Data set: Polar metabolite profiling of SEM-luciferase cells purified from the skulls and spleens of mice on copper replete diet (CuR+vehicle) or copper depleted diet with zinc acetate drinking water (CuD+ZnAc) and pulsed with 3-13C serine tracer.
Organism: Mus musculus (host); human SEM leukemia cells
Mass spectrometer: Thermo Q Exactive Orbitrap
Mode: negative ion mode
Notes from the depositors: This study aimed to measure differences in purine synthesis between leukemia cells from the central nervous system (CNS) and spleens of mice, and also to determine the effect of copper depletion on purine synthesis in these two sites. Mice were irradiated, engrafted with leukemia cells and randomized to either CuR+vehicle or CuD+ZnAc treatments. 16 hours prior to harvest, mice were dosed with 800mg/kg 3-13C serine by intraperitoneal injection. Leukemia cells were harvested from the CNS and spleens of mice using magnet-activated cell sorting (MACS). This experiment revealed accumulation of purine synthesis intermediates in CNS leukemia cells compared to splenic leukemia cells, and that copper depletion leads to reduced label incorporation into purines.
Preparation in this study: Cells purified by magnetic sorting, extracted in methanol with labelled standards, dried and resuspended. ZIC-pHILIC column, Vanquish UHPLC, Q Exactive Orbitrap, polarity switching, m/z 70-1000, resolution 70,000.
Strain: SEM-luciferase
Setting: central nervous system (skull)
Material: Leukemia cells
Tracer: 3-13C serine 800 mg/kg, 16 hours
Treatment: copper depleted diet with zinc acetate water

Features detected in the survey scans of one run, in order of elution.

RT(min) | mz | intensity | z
13.22 | 591.085 | 1.4e5 | -
13.22 | 142.015 | 9.8e4 | -
13.22 | 114.936 | 9.3e4 | -
13.22 | 124.004 | 8.9e4 | -
13.22 | 231.088 | 7.9e4 | -
13.22 | 336.021 | 7.6e4 | -
13.22 | 128.983 | 7.0e4 | -
13.26 | 125.900 | 2.4e5 | -
13.26 | 292.979 | 2.0e5 | -
13.26 | 370.957 | 1.6e5 | -
13.26 | 164.989 | 9.8e4 | -
13.26 | 170.046 | 8.7e4 | -
13.26 | 116.072 | 7.4e4 | -
13.26 | 124.004 | 7.4e4 | -
13.26 | 165.997 | 6.4e4 | -
13.28 | 210.973 | 3.6e5 | -
13.28 | 146.018 | 1.6e5 | -
13.28 | 322.005 | 8.5e4 | -
13.30 | 115.004 | 1.8e6 | 1
13.30 | 299.881 | 1.5e5 | -
13.30 | 156.996 | 1.1e5 | -
13.30 | 595.994 | 8.4e4 | -
13.30 | 118.023 | 8.1e4 | -
13.30 | 174.955 | 8.0e4 | -
13.30 | 141.031 | 7.5e4 | -
13.32 | 319.032 | 2.8e5 | -
13.32 | 231.948 | 2.8e5 | -
13.32 | 163.077 | 1.0e5 | -
13.32 | 151.981 | 9.4e4 | -
13.32 | 163.040 | 7.3e4 | -
13.32 | 127.077 | 7.0e4 | -
13.32 | 104.035 | 6.6e4 | -
13.32 | 311.881 | 6.6e4 | -
13.34 | 125.900 | 2.1e5 | -
13.34 | 175.033 | 2.1e5 | -
13.34 | 157.062 | 7.7e4 | -
13.34 | 411.997 | 6.8e4 | -
13.36 | 368.057 | 1.0e5 | -
13.36 | 201.114 | 8.8e4 | -
13.36 | 193.992 | 7.3e4 | -
13.38 | 106.041 | 3.6e5 | -
13.38 | 546.977 | 2.0e5 | -
13.38 | 229.987 | 9.9e4 | -
13.38 | 110.036 | 8.6e4 | -
13.38 | 169.099 | 7.4e4 | -
13.40 | 175.033 | 2.1e5 | -
13.40 | 154.004 | 1.5e5 | -
13.40 | 398.019 | 1.3e5 | -
13.40 | 197.959 | 8.3e4 | -
13.40 | 332.036 | 7.1e4 | -
13.41 | 416.948 | 8.0e4 | -
13.43 | 111.009 | 2.2e6 | -
13.43 | 99.009 | 1.5e6 | -
13.43 | 112.988 | 7.5e5 | -
13.43 | 373.042 | 2.4e5 | -
13.43 | 516.949 | 1.3e5 | -
13.43 | 177.020 | 9.1e4 | -
13.43 | 94.984 | 7.8e4 | -
13.43 | 131.072 | 7.6e4 | -
13.43 | 155.072 | 7.6e4 | -
13.45 | 419.048 | 3.5e5 | -
13.45 | 239.141 | 8.8e4 | -
13.45 | 228.932 | 8.5e4 | -
13.45 | 341.110 | 7.6e4 | -
13.45 | 213.041 | 7.4e4 | -
13.45 | 179.046 | 7.4e4 | -
13.47 | 182.046 | 8.9e4 | -
13.47 | 208.935 | 8.6e4 | -
13.49 | 345.059 | 1.6e5 | -
13.51 | 257.031 | 3.1e5 | -
13.51 | 186.041 | 1.0e5 | -
13.51 | 178.051 | 1.0e5 | -
13.51 | 82.961 | 9.7e4 | -
13.51 | 214.072 | 6.9e4 | -
13.51 | 387.058 | 6.7e4 | -
13.53 | 435.080 | 5.2e5 | 1
13.53 | 154.051 | 1.1e5 | -
13.53 | 178.999 | 1.1e5 | -
13.53 | 240.871 | 8.8e4 | -
13.53 | 191.057 | 7.8e4 | -
13.53 | 243.180 | 7.4e4 | -
13.55 | 715.946 | 2.2e5 | -
13.55 | 259.010 | 1.4e5 | -
13.55 | 215.020 | 1.3e5 | -
13.55 | 167.035 | 1.0e5 | -
13.55 | 217.072 | 9.8e4 | -
13.55 | 199.062 | 8.0e4 | -
13.55 | 375.039 | 7.9e4 | -
13.55 | 94.984 | 7.8e4 | -
13.55 | 235.046 | 7.5e4 | -
13.55 | 361.042 | 6.6e4 | -
13.57 | 342.045 | 9.7e5 | 1
13.57 | 216.052 | 9.7e5 | -
13.57 | 112.988 | 7.2e5 | -
13.57 | 364.027 | 2.4e5 | -
13.57 | 418.031 | 1.9e5 | -
13.57 | 196.062 | 1.5e5 | -
13.57 | 386.009 | 1.1e5 | -
13.57 | 235.122 | 8.7e4 | -
13.57 | 193.015 | 8.4e4 | -
